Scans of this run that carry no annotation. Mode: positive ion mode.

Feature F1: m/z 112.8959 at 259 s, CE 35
mz | height
112.8962 | 100
95.0243 | 55
109.8829 | 22

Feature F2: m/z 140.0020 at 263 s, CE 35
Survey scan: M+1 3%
mz | height
90.4009 | 100
73.5468 | 97
91.3833 | 94
79.4580 | 90
52.5043 | 88
87.7879 | 85
79.9409 | 85
65.9371 | 84
51.3868 | 81
54.1866 | 74

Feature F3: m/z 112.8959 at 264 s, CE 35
mz | height
112.8960 | 100
95.0245 | 64
58.9172 | 27
79.9793 | 24

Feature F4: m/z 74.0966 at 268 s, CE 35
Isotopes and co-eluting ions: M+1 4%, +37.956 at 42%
mz | height
74.0969 | 100
65.2271 | 6

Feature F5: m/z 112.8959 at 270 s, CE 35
mz | height
112.8960 | 100
54.0005 | 36
95.0245 | 31
74.9431 | 31
78.9670 | 28

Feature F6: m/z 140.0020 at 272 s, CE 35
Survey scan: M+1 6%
mz | height
69.0338 | 100
135.9872 | 86
136.0118 | 81
50.9097 | 76
73.0223 | 74

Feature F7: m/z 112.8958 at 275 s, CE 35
mz | height
112.8961 | 100
95.0246 | 60
91.0779 | 52
94.0877 | 52
98.1360 | 46
107.9412 | 42

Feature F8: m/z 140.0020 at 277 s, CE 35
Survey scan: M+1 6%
mz | height
70.5903 | 100
67.9731 | 91
105.2654 | 86
53.3239 | 86
127.8645 | 83
93.1226 | 82
76.1950 | 80
63.6669 | 80
88.1882 | 72

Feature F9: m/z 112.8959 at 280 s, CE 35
mz | height
112.8961 | 100
95.0245 | 54
82.9438 | 38
80.0461 | 34

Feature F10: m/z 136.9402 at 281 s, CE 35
mz | height
119.0356 | 100
110.0352 | 93
94.0404 | 59
63.0583 | 30

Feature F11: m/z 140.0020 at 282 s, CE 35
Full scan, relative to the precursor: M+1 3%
mz | height
100.1281 | 100
69.3172 | 90
71.6843 | 85
71.1848 | 83
92.6918 | 79

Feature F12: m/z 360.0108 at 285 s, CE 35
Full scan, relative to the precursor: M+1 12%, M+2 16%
mz | height
360.0114 | 100
116.0533 | 18
88.0220 | 17
268.0042 | 15
138.8922 | 14
261.8374 | 13
109.1472 | 13
112.0746 | 13
52.0755 | 13
55.0526 | 11
65.0574 | 11

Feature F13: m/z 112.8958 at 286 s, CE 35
mz | height
109.5420 | 100
57.1599 | 84

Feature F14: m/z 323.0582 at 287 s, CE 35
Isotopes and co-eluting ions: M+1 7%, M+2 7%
mz | height
323.0593 | 100
173.5495 | 30
190.0129 | 15
191.0165 | 13
173.5598 | 11
173.5260 | 10
99.1713 | 10
173.5066 | 9
86.6005 | 7
136.3320 | 6
59.6311 | 6
69.1814 | 6

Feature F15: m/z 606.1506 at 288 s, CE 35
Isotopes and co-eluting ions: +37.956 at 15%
mz | height
322.0562 | 100
323.0595 | 64
190.0133 | 4

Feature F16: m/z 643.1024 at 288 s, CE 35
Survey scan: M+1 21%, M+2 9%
mz | height
360.0122 | 100
227.9691 | 4

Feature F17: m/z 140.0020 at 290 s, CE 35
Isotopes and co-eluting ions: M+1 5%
mz | height
69.0337 | 100
100.9892 | 97
57.0143 | 90
67.0846 | 87

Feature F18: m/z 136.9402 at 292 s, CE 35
mz | height
119.0355 | 100
81.0701 | 47
110.0353 | 46
63.9311 | 37
68.0449 | 32
95.1136 | 31

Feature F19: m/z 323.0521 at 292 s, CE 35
mz | height
191.0168 | 100
190.0133 | 86
89.0601 | 66
81.9063 | 54
140.1856 | 49
161.1256 | 48
62.9939 | 45
184.1980 | 43

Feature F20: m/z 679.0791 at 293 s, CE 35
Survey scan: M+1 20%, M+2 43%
mz | height
360.0121 | 100
112.8963 | 38
322.0561 | 36
227.9689 | 4

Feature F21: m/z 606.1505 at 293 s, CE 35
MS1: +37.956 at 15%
mz | height
322.0561 | 100
323.0593 | 58

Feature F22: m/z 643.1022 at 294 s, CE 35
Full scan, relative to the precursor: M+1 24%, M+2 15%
mz | height
360.0121 | 100
227.9693 | 5

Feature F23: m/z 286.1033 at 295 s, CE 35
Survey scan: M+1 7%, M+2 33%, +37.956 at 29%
mz | height
152.0574 | 100
153.0608 | 36
154.0629 | 19
153.0543 | 9
135.0307 | 7
156.0524 | 4

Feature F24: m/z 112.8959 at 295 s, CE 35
mz | height
64.1634 | 100
58.6019 | 90
53.6433 | 84
54.8739 | 82
77.3722 | 82

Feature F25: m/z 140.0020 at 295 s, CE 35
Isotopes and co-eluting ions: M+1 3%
mz | height
69.0339 | 100
119.8629 | 61
97.3346 | 58
109.7870 | 57
79.1908 | 53
78.7025 | 52

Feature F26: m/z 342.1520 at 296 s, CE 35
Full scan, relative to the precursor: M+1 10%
mz | height
59.0608 | 100
152.0573 | 86

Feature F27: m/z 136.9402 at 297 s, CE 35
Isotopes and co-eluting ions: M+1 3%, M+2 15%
mz | height
119.0356 | 100
110.0353 | 71
94.0403 | 47
55.0294 | 33
91.0548 | 29
81.0702 | 28

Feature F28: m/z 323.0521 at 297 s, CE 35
mz | height
89.0599 | 100
190.0136 | 77
191.0170 | 70
150.0049 | 63
149.9959 | 61
150.0120 | 59
85.1017 | 50
88.0533 | 48
162.8485 | 46
149.9772 | 46

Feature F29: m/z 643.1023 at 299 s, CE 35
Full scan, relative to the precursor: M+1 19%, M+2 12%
mz | height
360.0122 | 100

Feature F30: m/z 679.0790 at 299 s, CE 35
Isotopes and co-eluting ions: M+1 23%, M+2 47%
mz | height
360.0122 | 100
112.8962 | 41
322.0562 | 29
227.9691 | 5

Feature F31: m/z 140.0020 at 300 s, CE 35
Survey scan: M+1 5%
mz | height
69.0338 | 100
100.9131 | 92
69.0951 | 87
85.9918 | 82

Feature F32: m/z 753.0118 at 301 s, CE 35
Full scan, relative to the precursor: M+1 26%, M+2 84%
mz | height
322.0562 | 100
360.0125 | 41
433.9453 | 24
112.8960 | 21
249.8729 | 8
59.0860 | 8
235.8500 | 7
57.0893 | 7

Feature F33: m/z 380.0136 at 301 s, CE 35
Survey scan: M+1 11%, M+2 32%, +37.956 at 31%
mz | height
322.0557 | 100
96.9221 | 41
344.0385 | 37
112.8961 | 23
86.9369 | 20
243.1884 | 19

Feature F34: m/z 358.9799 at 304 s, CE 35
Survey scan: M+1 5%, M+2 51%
mz | height
116.0534 | 100
358.9819 | 73
88.0220 | 67
229.9735 | 13
272.2055 | 13
117.9007 | 12
297.1297 | 11
145.9083 | 10
51.0209 | 10
109.9838 | 10
230.8230 | 9
68.9222 | 9

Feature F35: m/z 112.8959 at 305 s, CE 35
mz | height
112.8961 | 100
95.0242 | 41
63.9959 | 28
50.0703 | 24
60.9617 | 22

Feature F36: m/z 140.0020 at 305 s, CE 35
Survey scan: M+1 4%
mz | height
79.2576 | 100
101.3038 | 98
65.9034 | 95
112.5775 | 93
120.4878 | 89
70.7891 | 88
51.4860 | 86
51.1713 | 86
60.4498 | 85
54.0693 | 83
69.3129 | 82

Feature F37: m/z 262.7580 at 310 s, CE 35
mz | height
112.8963 | 100
114.8934 | 49
59.0494 | 17
99.8859 | 7
140.8742 | 6
75.9056 | 6

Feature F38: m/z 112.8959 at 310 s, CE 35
mz | height
112.8962 | 100
51.9716 | 36

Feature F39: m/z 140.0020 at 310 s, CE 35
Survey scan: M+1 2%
mz | height
69.0340 | 100
54.9394 | 93
83.8678 | 89
55.0188 | 87
104.0843 | 86
113.9547 | 84

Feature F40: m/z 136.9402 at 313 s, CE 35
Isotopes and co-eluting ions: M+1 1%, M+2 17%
mz | height
110.0353 | 100
119.0359 | 78
81.0703 | 50
55.0293 | 36

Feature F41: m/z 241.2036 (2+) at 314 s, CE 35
mz | height
58.0655 | 100
98.9759 | 50
342.2658 | 37
241.2051 | 30
81.0703 | 22
123.1174 | 22
116.9862 | 17
177.0075 | 15
140.0024 | 11
343.2683 | 7
134.9973 | 6
274.9520 | 5
438.5010 | 5
220.4292 | 5
53.1560 | 4
100.8771 | 4
84.4897 | 4
62.1000 | 4
187.5155 | 4
90.1761 | 4

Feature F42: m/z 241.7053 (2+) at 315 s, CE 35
mz | height
58.0655 | 100
98.9759 | 81
342.2657 | 43
116.9861 | 22
81.0702 | 21
123.1172 | 21
173.5457 | 21
343.2692 | 10
158.0127 | 10
140.0022 | 9
177.0070 | 9
456.0083 | 9
375.2321 | 9
142.1597 | 9
146.5349 | 8
263.9769 | 8
51.6549 | 8
64.8073 | 8
137.1224 | 8
65.8850 | 7
193.2878 | 7
99.9440 | 7
106.5329 | 7
63.4718 | 6
66.9121 | 6

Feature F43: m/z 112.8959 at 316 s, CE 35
mz | height
112.8962 | 100
64.9429 | 37

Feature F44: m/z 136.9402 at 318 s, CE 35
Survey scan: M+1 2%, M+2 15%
mz | height
119.0355 | 100
110.0353 | 87
94.0405 | 56
81.0701 | 47
73.9232 | 35
103.1103 | 34
64.0594 | 32
55.0639 | 27

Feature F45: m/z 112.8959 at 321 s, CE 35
mz | height
112.8959 | 100
99.1138 | 29

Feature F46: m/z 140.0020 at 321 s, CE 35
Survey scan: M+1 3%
mz | height
98.9846 | 100
74.6959 | 49
66.9114 | 45
69.0338 | 44
62.8137 | 41

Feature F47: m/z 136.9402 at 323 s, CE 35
mz | height
119.0356 | 100
110.0353 | 82
81.0701 | 54
94.0402 | 44
70.1034 | 34
75.9952 | 33
52.9321 | 29
50.0207 | 29
71.8845 | 28

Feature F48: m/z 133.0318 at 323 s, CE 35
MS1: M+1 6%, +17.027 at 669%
mz | height
86.0969 | 100
61.0109 | 35
88.0218 | 31
87.1001 | 26
72.9246 | 24
96.0960 | 21

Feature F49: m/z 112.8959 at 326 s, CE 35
mz | height
112.8959 | 100
64.9376 | 25
52.9161 | 24

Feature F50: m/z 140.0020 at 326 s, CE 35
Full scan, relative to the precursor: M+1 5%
mz | height
57.4433 | 100
69.0339 | 99
57.5828 | 90
131.9735 | 83
101.7891 | 82
101.4632 | 81
81.0059 | 79
126.6969 | 75

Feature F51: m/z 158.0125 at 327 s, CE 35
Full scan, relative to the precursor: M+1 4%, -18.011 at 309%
mz | height
58.0654 | 100
57.0702 | 46
70.0655 | 42
108.9615 | 33
144.8827 | 30
68.0956 | 29

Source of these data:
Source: Vibrio cholerae
MS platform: Thermo Fusion Orbitrap
Strain: N16961 background
Material: bacterial cells
Method: hilic pos
Sample: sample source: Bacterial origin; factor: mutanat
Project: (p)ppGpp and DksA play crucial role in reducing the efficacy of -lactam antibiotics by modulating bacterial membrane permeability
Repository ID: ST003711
